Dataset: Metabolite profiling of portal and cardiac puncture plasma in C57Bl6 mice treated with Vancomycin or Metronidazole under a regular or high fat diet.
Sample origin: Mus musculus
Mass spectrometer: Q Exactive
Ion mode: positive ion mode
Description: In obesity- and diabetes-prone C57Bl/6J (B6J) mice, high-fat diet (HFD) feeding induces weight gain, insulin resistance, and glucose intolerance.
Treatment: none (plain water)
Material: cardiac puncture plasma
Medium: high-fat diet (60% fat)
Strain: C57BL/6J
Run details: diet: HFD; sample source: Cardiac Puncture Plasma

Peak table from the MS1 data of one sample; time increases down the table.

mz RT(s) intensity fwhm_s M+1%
468.956 559 2.7e5 9 16
695.418 559 2.4e5 8 -
144.101 559 2.2e5 4 14
189.133 561 1.9e5 5 -
84.959 562 5.1e5 3 -
672.905 563 2.3e5 10 -
116.070 563 3.7e5 8 -
104.106 563 2.0e5 29 -
110.071 564 4.8e5 3 6
162.111 564 1.2e6 9 -
148.042 564 6.4e5 4 5
157.073 564 1.7e5 5 -
716.428 565 4.8e5 8 70
89.107 565 2.6e5 1 -
116.070 566 2.2e6 5 5
178.058 566 1.4e6 5 -
115.086 566 7.4e5 4 6
72.080 566 3.2e5 1 -
483.966 566 2.4e5 10 -
212.102 566 2.6e5 5 11
155.078 566 2.2e5 4 -
72.080 567 5.7e5 1 -
84.959 567 4.0e5 2 -
483.631 568 3.8e5 9 15
89.107 568 1.2e6 3 5
72.080 568 8.1e5 1 6
72.080 568 7.9e5 3 6
84.080 570 4.8e5 1 -
147.105 571 2.3e5 1 -
221.148 571 3.5e5 3 -
118.086 571 1.3e6 1 -
129.101 571 1.1e6 1 -
498.641 572 3.9e5 8 -
103.130 572 2.2e5 55 -
185.068 572 3.9e5 5 -
231.064 572 3.7e5 5 -
129.101 573 1.5e6 2 7
170.091 573 5.0e5 6 -
738.943 573 2.6e5 6 49
694.917 573 2.4e5 9 -
84.080 573 1.7e6 4 6
191.076 573 5.4e5 5 10
129.101 574 1.3e6 2 8
738.442 574 3.5e5 7 -
126.054 574 2.2e5 112 -
118.086 574 1.1e6 4 -
204.133 574 5.9e5 5 -
498.307 574 5.3e5 6 -
226.115 574 3.5e5 4 -
132.076 574 4.2e5 6 -
498.975 574 1.7e5 6 -
171.148 575 6.5e5 24 -
84.959 576 3.7e5 9 -
246.154 576 3.6e5 3 -
109.075 577 3.2e5 1 -
167.012 578 2.0e6 5 -
171.148 578 6.0e5 13 -
118.086 578 7.6e5 11 -
127.105 579 1.5e6 2 -
84.959 579 3.3e5 3 -
127.105 579 1.6e6 1 -
109.075 579 1.0e6 4 7
513.317 579 3.7e5 8 -
122.071 580 3.3e5 1 -
127.099 580 2.7e5 4 -
127.105 580 1.5e6 2 3
760.453 580 1.6e5 7 71
191.138 581 5.4e5 5 -
513.651 581 1.7e5 9 -
512.982 581 4.8e5 9 15
144.101 582 5.5e5 4 10
144.047 582 1.9e5 4 -
267.105 582 2.1e5 5 16
122.071 582 8.5e5 5 7
266.113 583 6.1e5 5 7
188.127 583 5.3e5 15 -
716.429 583 2.0e5 10 -
167.012 583 1.7e6 7 -
151.096 584 4.8e5 277 -
167.012 587 1.4e6 2 -
174.159 588 3.6e5 5 10
527.658 588 3.5e5 8 85
84.959 588 2.8e5 8 -
167.012 589 1.4e6 2 -
413.128 589 1.7e5 4 19
130.085 590 2.9e5 3 -
148.042 590 1.7e5 4 -
171.148 591 6.4e5 3 -
167.012 591 1.5e6 9 -
132.101 592 2.2e5 15 -
171.148 592 7.9e5 8 -
84.959 595 2.5e5 2 -
125.985 595 1.3e6 15 -
128.070 595 1.9e5 43 -
542.333 596 2.6e5 10 76
227.112 596 4.2e5 5 12
241.153 598 7.0e5 11 13
75.100 599 4.0e5 1 -
171.148 600 5.9e5 5 -
167.012 601 1.3e6 2 -
